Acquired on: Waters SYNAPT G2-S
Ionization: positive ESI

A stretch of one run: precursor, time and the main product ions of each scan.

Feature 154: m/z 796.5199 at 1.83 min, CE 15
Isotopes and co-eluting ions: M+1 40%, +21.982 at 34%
[
162.9554 | 30
184.0730 | 58
575.4988 | 42
613.4551 | 37
736.4342 | 23
737.4465 | 661
738.4498 | 291
739.4543 | 141
740.4587 | 35
796.5203 | 1000
]

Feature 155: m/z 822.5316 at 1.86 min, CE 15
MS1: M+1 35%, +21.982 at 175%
[
125.0004 | 62
184.0731 | 1000
185.0767 | 62
762.4445 | 74
762.4590 | 54
763.4457 | 92
763.4589 | 223
764.4662 | 117
765.4744 | 119
766.4796 | 37
804.5474 | 63
805.5552 | 39
822.5334 | 527
]

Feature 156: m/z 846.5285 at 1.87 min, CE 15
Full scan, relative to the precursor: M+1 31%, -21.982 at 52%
[
124.9999 | 123
184.0730 | 1000
185.0771 | 75
193.0483 | 30
663.4689 | 57
663.4955 | 54
786.4423 | 94
786.4669 | 50
787.4603 | 241
787.4775 | 86
788.4626 | 56
788.4794 | 51
789.4650 | 87
789.4880 | 50
830.5619 | 36
846.5317 | 369
]

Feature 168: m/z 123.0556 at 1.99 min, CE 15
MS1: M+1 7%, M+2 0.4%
[
105.0468 | 24
105.3238 | 18
106.0480 | 19
123.0550 | 1000
]

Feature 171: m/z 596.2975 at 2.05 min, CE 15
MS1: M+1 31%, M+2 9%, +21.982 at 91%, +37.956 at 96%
[
126.0252 | 125
127.0326 | 185
137.0702 | 73
139.0323 | 89
149.0233 | 178
150.0268 | 68
151.0864 | 83
185.0981 | 955
186.1017 | 183
193.0490 | 84
195.0593 | 66
196.1449 | 123
198.1057 | 430
201.1006 | 149
210.1017 | 56
210.1071 | 170
210.1596 | 103
211.1108 | 151
211.1166 | 147
212.1207 | 160
236.1767 | 122
250.1899 | 63
278.1848 | 265
298.1562 | 73
312.1728 | 102
342.1811 | 52
354.1839 | 168
384.1943 | 173
386.0904 | 56
552.3075 | 1000
553.3108 | 293
554.3068 | 100
578.1349 | 379
579.1334 | 115
579.1448 | 75
596.2966 | 275
]

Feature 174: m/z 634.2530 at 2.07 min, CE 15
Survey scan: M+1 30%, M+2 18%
[
531.1900 | 172
532.1998 | 32
533.1969 | 35
547.1850 | 1000
548.1884 | 280
549.1840 | 142
549.1958 | 34
550.1865 | 36
621.1553 | 31
634.2535 | 282
]

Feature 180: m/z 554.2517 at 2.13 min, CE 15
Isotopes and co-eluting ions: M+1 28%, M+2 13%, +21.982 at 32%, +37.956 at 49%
[
104.1047 | 64
128.0180 | 25
149.0261 | 28
163.9770 | 79
163.9823 | 34
180.0668 | 26
184.0749 | 27
185.0997 | 76
200.1143 | 24
211.1065 | 39
211.1142 | 49
212.1165 | 53
223.0912 | 35
315.1529 | 24
337.2703 | 37
377.8881 | 24
412.2402 | 23
427.2239 | 29
476.2111 | 22
499.2180 | 47
500.2239 | 57
518.2291 | 474
519.2263 | 39
519.2361 | 120
520.2331 | 59
520.3976 | 29
536.2341 | 348
536.2497 | 289
537.1984 | 26
537.2266 | 36
537.2368 | 151
537.2496 | 96
537.3146 | 23
538.2397 | 87
538.2490 | 59
554.2478 | 1000
]

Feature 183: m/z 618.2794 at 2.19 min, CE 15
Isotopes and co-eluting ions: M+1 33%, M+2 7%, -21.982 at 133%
[
121.0285 | 70
149.0236 | 387
190.0156 | 61
191.0233 | 32
193.0490 | 306
237.0729 | 49
257.0879 | 38
341.0655 | 45
385.0865 | 58
385.0948 | 38
515.2125 | 214
516.2191 | 47
531.2109 | 1000
532.2137 | 311
533.2062 | 65
533.2198 | 45
560.2581 | 60
577.1318 | 148
578.1237 | 31
618.2789 | 519
]

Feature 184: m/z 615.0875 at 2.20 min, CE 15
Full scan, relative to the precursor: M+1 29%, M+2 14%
[
190.0181 | 40
257.0877 | 46
313.2694 | 40
363.0968 | 65
515.2133 | 224
531.2119 | 1000
532.2087 | 34
560.2573 | 40
]

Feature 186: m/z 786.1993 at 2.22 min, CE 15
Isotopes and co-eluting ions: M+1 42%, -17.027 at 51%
[
121.0287 | 44
125.0011 | 44
149.0235 | 494
150.0266 | 46
184.0733 | 685
185.0795 | 50
193.0494 | 1000
194.0532 | 120
341.0643 | 89
385.0923 | 72
769.1722 | 864
770.1752 | 383
771.1677 | 45
771.1839 | 50
]

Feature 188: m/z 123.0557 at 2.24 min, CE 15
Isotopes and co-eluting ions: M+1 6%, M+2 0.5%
[
100.1339 | 16
102.0671 | 20
104.0088 | 15
106.0470 | 23
107.9208 | 25
110.0863 | 25
113.0809 | 20
113.8566 | 18
113.9280 | 31
113.9338 | 39
114.9650 | 15
115.1067 | 19
117.8369 | 15
121.1372 | 17
123.0551 | 1000
]

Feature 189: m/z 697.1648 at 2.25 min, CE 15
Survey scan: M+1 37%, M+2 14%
[
123.9391 | 25
169.1330 | 29
189.0548 | 24
193.0483 | 24
202.1097 | 45
213.1311 | 25
225.1486 | 29
227.1307 | 24
237.0729 | 39
270.7115 | 24
311.2863 | 68
311.2964 | 83
312.2935 | 34
341.0643 | 40
382.1455 | 28
402.2379 | 24
423.1378 | 24
439.3027 | 24
503.0130 | 23
521.4872 | 28
544.7543 | 28
551.5094 | 44
558.2441 | 56
561.3845 | 54
562.3742 | 49
563.2574 | 46
575.1603 | 24
580.2358 | 27
585.1489 | 37
614.8831 | 29
621.1584 | 24
625.3266 | 24
636.1630 | 25
640.7092 | 24
647.2230 | 24
697.1653 | 1000
]

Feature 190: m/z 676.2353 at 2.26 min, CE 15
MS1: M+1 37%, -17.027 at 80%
[
109.1019 | 121
121.0280 | 145
149.0238 | 1000
150.0276 | 93
193.0493 | 656
194.0528 | 57
239.1062 | 49
257.1169 | 142
301.1426 | 380
302.1453 | 59
325.0692 | 46
341.0647 | 349
342.0710 | 62
385.0902 | 527
386.0942 | 143
493.1827 | 86
533.0966 | 72
533.1085 | 115
534.1071 | 40
576.2341 | 95
592.2069 | 52
641.2013 | 147
659.2094 | 992
660.2135 | 435
661.2129 | 68
]

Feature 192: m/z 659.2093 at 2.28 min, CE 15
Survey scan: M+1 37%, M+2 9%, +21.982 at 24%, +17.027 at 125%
[
109.1019 | 86
121.0286 | 146
149.0237 | 1000
150.0252 | 52
193.0492 | 572
194.0536 | 52
237.0771 | 43
257.1194 | 42
301.1391 | 34
325.0656 | 43
341.0596 | 106
341.0671 | 188
385.0826 | 54
385.0930 | 104
534.1053 | 41
560.2589 | 54
576.2299 | 61
641.2014 | 30
659.2100 | 526
]

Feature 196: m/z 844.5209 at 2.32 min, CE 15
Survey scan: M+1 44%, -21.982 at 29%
[
184.0736 | 64
623.5001 | 23
661.4568 | 66
661.4750 | 30
662.4632 | 51
663.4565 | 27
785.4464 | 700
786.4440 | 221
786.4605 | 227
787.4459 | 85
787.4639 | 116
788.4499 | 25
844.5206 | 1000
]

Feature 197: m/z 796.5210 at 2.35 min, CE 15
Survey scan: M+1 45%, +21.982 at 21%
[
162.9557 | 64
184.0735 | 166
575.4976 | 59
592.2047 | 70
592.2177 | 39
613.4643 | 32
614.4591 | 30
736.4389 | 22
737.4493 | 728
738.4521 | 317
739.4315 | 23
739.4510 | 145
739.4681 | 68
740.4630 | 29
796.5215 | 1000
]

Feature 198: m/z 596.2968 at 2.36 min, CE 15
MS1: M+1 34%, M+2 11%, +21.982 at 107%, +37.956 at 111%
[
121.0286 | 106
126.0247 | 146
127.0331 | 143
137.0732 | 52
149.0235 | 364
150.0260 | 125
151.0310 | 62
151.0855 | 89
153.0475 | 55
184.0892 | 50
185.0981 | 819
186.1040 | 139
187.0954 | 62
193.0496 | 140
194.0525 | 84
196.1459 | 146
198.1055 | 305
201.1007 | 72
210.1055 | 113
210.1606 | 90
211.1138 | 242
212.1208 | 112
236.1756 | 94
278.1860 | 165
312.1690 | 51
354.1839 | 65
356.1987 | 116
384.1948 | 62
386.0920 | 61
552.3068 | 768
553.3060 | 151
553.3178 | 100
578.1345 | 1000
579.1367 | 430
580.1342 | 65
596.2980 | 217
]

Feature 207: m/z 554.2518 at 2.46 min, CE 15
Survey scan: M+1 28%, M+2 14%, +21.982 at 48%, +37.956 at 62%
[
163.9767 | 98
163.9825 | 29
185.0965 | 45
186.1016 | 39
193.0504 | 33
211.1161 | 23
411.2281 | 324
412.2305 | 141
413.2224 | 31
429.2374 | 447
430.2440 | 80
431.2415 | 24
500.2194 | 495
501.2155 | 66
501.2299 | 65
502.2227 | 82
518.2299 | 743
519.2211 | 35
519.2339 | 160
520.2263 | 37
520.2363 | 34
521.2372 | 46
536.2424 | 535
537.2400 | 101
537.2512 | 91
538.2452 | 78
554.2507 | 1000
]

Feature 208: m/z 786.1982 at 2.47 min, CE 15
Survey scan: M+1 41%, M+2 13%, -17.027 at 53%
[
121.0293 | 36
125.0011 | 46
149.0235 | 445
150.0254 | 35
184.0731 | 493
185.0760 | 66
193.0494 | 1000
194.0523 | 110
341.0659 | 69
385.0859 | 33
385.0947 | 40
769.1719 | 801
770.1739 | 333
771.1726 | 66
771.1912 | 31
]

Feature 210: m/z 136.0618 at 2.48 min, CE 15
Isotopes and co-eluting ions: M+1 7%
[
119.0298 | 625
119.0347 | 1000
119.0389 | 427
121.0861 | 176
123.0774 | 150
136.0583 | 177
136.0632 | 908
]

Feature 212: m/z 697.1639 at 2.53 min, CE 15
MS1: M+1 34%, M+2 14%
[
111.0809 | 60
146.8831 | 71
150.8167 | 65
224.7987 | 55
232.8413 | 58
235.8424 | 52
237.0732 | 58
256.9657 | 75
264.3006 | 52
265.8011 | 50
270.0543 | 71
311.2919 | 149
363.8405 | 51
368.8685 | 55
373.7933 | 57
404.0404 | 50
462.9542 | 57
464.2953 | 66
474.2455 | 51
478.4624 | 56
491.4531 | 91
497.1718 | 53
500.3132 | 55
520.2424 | 53
526.9175 | 51
557.2570 | 60
557.4890 | 56
578.2226 | 51
594.2122 | 89
595.1373 | 55
595.2042 | 143
595.2198 | 69
655.5051 | 55
674.7704 | 57
695.4475 | 55
697.1669 | 1000
]

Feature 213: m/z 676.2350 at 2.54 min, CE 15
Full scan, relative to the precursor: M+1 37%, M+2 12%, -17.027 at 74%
[
109.1007 | 142
121.0284 | 160
149.0234 | 1000
150.0252 | 60
193.0495 | 816
194.0516 | 75
239.1065 | 37
257.1162 | 143
301.1427 | 314
302.1429 | 81
341.0639 | 377
342.0668 | 60
385.0894 | 478
386.0930 | 105
493.1800 | 90
493.1914 | 31
494.1836 | 39
533.1036 | 152
534.1039 | 52
534.1160 | 39
576.2347 | 157
577.2430 | 35
641.1905 | 61
641.2089 | 67
642.2004 | 69
659.2081 | 921
660.2106 | 389
661.2077 | 44
661.2210 | 50
]

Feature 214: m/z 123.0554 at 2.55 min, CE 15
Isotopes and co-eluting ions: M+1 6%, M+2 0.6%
[
106.0310 | 80
123.0559 | 1000
]

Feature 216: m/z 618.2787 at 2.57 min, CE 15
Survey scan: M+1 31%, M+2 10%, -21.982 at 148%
[
121.0292 | 80
149.0227 | 378
177.0098 | 42
190.0153 | 70
193.0495 | 246
237.0745 | 49
257.0878 | 53
291.0760 | 31
341.0608 | 30
341.0667 | 41
363.0988 | 40
385.0878 | 68
515.2070 | 39
515.2196 | 153
516.2209 | 56
531.2104 | 1000
532.2149 | 293
533.1993 | 40
533.2134 | 70
560.2543 | 54
560.2654 | 39
577.1293 | 215
578.1296 | 31
618.2780 | 767
]

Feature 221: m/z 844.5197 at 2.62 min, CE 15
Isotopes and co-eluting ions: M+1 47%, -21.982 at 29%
[
162.9540 | 35
184.0723 | 29
623.4992 | 37
661.4485 | 59
661.4657 | 39
662.4633 | 31
663.4632 | 25
785.4468 | 722
786.4483 | 353
787.4432 | 64
787.4609 | 177
788.4624 | 68
844.5208 | 1000
]

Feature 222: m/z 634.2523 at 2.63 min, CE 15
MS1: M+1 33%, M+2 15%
[
149.0238 | 52
193.0483 | 33
531.1837 | 81
531.1962 | 92
547.1851 | 1000
548.1780 | 58
548.1898 | 222
549.1780 | 111
549.1922 | 66
560.2427 | 30
560.2610 | 70
576.2319 | 181
577.2374 | 37
621.1574 | 105
634.2529 | 410
]

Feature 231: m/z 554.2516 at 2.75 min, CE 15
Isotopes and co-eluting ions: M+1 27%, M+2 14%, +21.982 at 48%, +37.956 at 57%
[
149.0221 | 34
163.9752 | 46
163.9789 | 110
165.9759 | 26
193.0506 | 35
302.9668 | 28
385.0933 | 27
411.2267 | 436
412.2299 | 126
413.2274 | 41
429.2392 | 775
430.2411 | 125
431.2279 | 46
431.2479 | 28
500.2179 | 621
501.2157 | 132
501.2271 | 114
502.2146 | 65
512.3230 | 34
518.2314 | 858
519.2203 | 35
519.2361 | 252
520.2303 | 111
536.2423 | 781
537.2401 | 150
537.2556 | 48
538.2396 | 67
538.2507 | 55
554.2518 | 1000
]

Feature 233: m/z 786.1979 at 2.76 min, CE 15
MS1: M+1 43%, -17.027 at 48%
[
121.0282 | 73
124.9992 | 50
149.0234 | 454
150.0260 | 36
184.0732 | 632
185.0766 | 110
193.0488 | 1000
194.0529 | 115
341.0641 | 71
385.0856 | 32
592.2061 | 46
769.1715 | 742
770.1736 | 390
771.1772 | 67
]

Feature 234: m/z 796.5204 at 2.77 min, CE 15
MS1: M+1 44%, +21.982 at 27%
[
162.9533 | 23
184.0722 | 140
185.0735 | 33
575.5001 | 51
576.2349 | 61
576.2469 | 21
576.4926 | 18
577.2368 | 18
592.1923 | 23
592.2134 | 38
594.2065 | 20
613.4536 | 20
736.4344 | 23
737.4442 | 578
738.4496 | 334
739.4525 | 139
739.4756 | 27
740.4515 | 24
740.4763 | 28
796.5196 | 1000
]

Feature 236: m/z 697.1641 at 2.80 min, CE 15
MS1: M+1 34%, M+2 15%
[
122.8917 | 44
123.0550 | 33
184.0752 | 78
191.9135 | 49
193.0512 | 39
196.0438 | 39
211.8945 | 41
236.2025 | 54
256.9616 | 36
266.3356 | 44
311.2948 | 74
312.3012 | 55
357.0608 | 46
451.7137 | 43
456.4383 | 33
511.7083 | 42
520.3397 | 40
531.2313 | 44
543.5554 | 42
561.3660 | 43
563.2758 | 45
573.4095 | 53
576.2068 | 56
576.2345 | 370
577.1398 | 36
577.2318 | 174
577.2463 | 68
578.2377 | 101
582.7010 | 35
592.2040 | 101
593.2111 | 78
594.2159 | 121
636.7912 | 40
648.2068 | 40
682.3136 | 45
697.1610 | 1000
]

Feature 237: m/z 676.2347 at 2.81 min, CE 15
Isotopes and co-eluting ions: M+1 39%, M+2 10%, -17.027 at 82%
[
109.1010 | 116
121.0289 | 135
149.0233 | 962
150.0256 | 78
184.0716 | 34
193.0491 | 776
194.0520 | 106
257.1154 | 114
257.1207 | 37
301.1421 | 339
302.1425 | 48
302.1492 | 38
341.0640 | 397
342.0623 | 42
342.0699 | 52
385.0894 | 503
386.0920 | 128
493.1811 | 109
494.1877 | 39
533.1041 | 186
533.1168 | 31
534.1062 | 60
560.2499 | 31
560.2634 | 36
576.2065 | 36
576.2343 | 250
577.2341 | 54
578.2275 | 64
592.2128 | 47
641.1865 | 44
641.1971 | 119
642.2008 | 36
659.2081 | 1000
660.2112 | 434
661.2084 | 60
]

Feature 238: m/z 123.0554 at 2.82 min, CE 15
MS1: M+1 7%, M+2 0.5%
[
105.0450 | 42
106.0275 | 108
123.0554 | 1000
]

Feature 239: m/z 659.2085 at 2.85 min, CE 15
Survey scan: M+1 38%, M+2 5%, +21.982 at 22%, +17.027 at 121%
[
109.1005 | 97
121.0284 | 137
149.0231 | 1000
150.0277 | 74
193.0486 | 600
193.0537 | 155
194.0504 | 36
237.0728 | 66
257.1181 | 68
301.1401 | 59
325.0699 | 77
341.0602 | 70
341.0670 | 168
385.0869 | 148
493.1772 | 32
533.0989 | 59
533.1086 | 32
560.2571 | 63
576.2333 | 84
659.2092 | 561
]

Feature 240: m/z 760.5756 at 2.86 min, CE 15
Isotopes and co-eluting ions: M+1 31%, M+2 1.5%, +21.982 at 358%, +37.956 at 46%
[
124.9993 | 99
184.0731 | 1000
185.0765 | 151
281.0489 | 32
760.5811 | 78
]

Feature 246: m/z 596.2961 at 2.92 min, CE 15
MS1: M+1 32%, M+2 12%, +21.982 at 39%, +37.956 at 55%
[
121.0299 | 79
126.0250 | 96
127.0322 | 159
139.0304 | 59
149.0228 | 351
150.0272 | 148
151.0874 | 40
152.0387 | 45
163.0386 | 56
185.0976 | 1000
186.1025 | 146
187.0956 | 61
193.0480 | 179
194.0529 | 117
196.1466 | 47
198.1047 | 151
210.1016 | 44
210.1075 | 46
210.1586 | 88
211.1131 | 142
212.1217 | 61
236.1730 | 40
278.1851 | 162
342.0662 | 55
354.1846 | 64
384.1957 | 197
385.0887 | 43
386.0938 | 111
534.2949 | 60
552.3075 | 583
553.3110 | 195
578.1342 | 937
579.1355 | 298
579.1503 | 78
580.1422 | 87
596.3005 | 120
]

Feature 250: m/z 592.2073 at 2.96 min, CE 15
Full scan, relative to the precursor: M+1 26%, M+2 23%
[
121.0285 | 45
149.0234 | 229
150.0267 | 16
185.0978 | 15
193.0492 | 114
341.0650 | 31
385.0901 | 59
533.1032 | 15
577.1307 | 489
578.1343 | 143
579.1349 | 17
592.2075 | 1000
]

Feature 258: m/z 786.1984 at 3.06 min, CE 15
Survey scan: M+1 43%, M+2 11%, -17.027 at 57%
[
121.0287 | 50
124.9991 | 44
149.0234 | 435
184.0734 | 467
185.0763 | 39
193.0492 | 1000
194.0526 | 97
341.0589 | 37
341.0673 | 33
385.0902 | 72
769.1724 | 734
770.1746 | 343
771.1754 | 96
]

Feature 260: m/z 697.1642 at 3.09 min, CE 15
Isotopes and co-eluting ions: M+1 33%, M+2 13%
[
106.9658 | 38
111.9818 | 39
119.0128 | 39
173.0117 | 37
177.0439 | 44
186.2222 | 51
187.1139 | 46
226.0463 | 51
241.8594 | 48
245.8752 | 39
263.3114 | 53
278.0558 | 37
311.2982 | 59
311.8064 | 37
325.2148 | 48
327.1268 | 52
330.0614 | 61
408.0840 | 37
425.1386 | 45
446.1016 | 56
451.3353 | 46
466.3097 | 37
474.0695 | 38
528.0022 | 45
529.5139 | 38
556.3388 | 42
563.6571 | 51
576.2310 | 42
577.2405 | 50
594.2067 | 87
595.2180 | 41
596.2060 | 65
607.3195 | 39
621.1521 | 60
666.1689 | 45
697.1633 | 1000
]

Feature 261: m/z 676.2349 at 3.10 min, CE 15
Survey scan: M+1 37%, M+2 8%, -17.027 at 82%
[
109.1022 | 123
121.0283 | 132
149.0230 | 1000
150.0268 | 93
184.0743 | 34
193.0489 | 795
194.0511 | 167
239.1055 | 43
257.1175 | 136
297.0374 | 42
301.1424 | 361
302.1420 | 34
313.0670 | 38
341.0642 | 436
342.0705 | 35
385.0903 | 484
386.0931 | 104
493.1813 | 146
494.1900 | 32
533.1033 | 254
534.1115 | 35
576.2279 | 217
576.2408 | 189
577.2310 | 62
577.2444 | 71
578.2319 | 66
592.2037 | 99
593.2172 | 31
594.2139 | 32
641.1964 | 118
641.2109 | 40
642.1964 | 35
659.2079 | 893
660.2129 | 491
661.2148 | 125
]

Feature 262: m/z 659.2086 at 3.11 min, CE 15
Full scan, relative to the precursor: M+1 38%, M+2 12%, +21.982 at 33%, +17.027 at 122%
[
109.1030 | 60
121.0286 | 258
149.0234 | 1000
150.0275 | 53
193.0492 | 625
194.0545 | 56
237.0746 | 59
240.1107 | 31
257.1181 | 105
301.1443 | 94
341.0605 | 135
341.0674 | 142
342.0674 | 62
385.0848 | 123
385.0963 | 68
494.1844 | 40
533.0959 | 46
533.1085 | 58
560.2576 | 74
576.2344 | 204
641.1995 | 43
659.2070 | 773
]
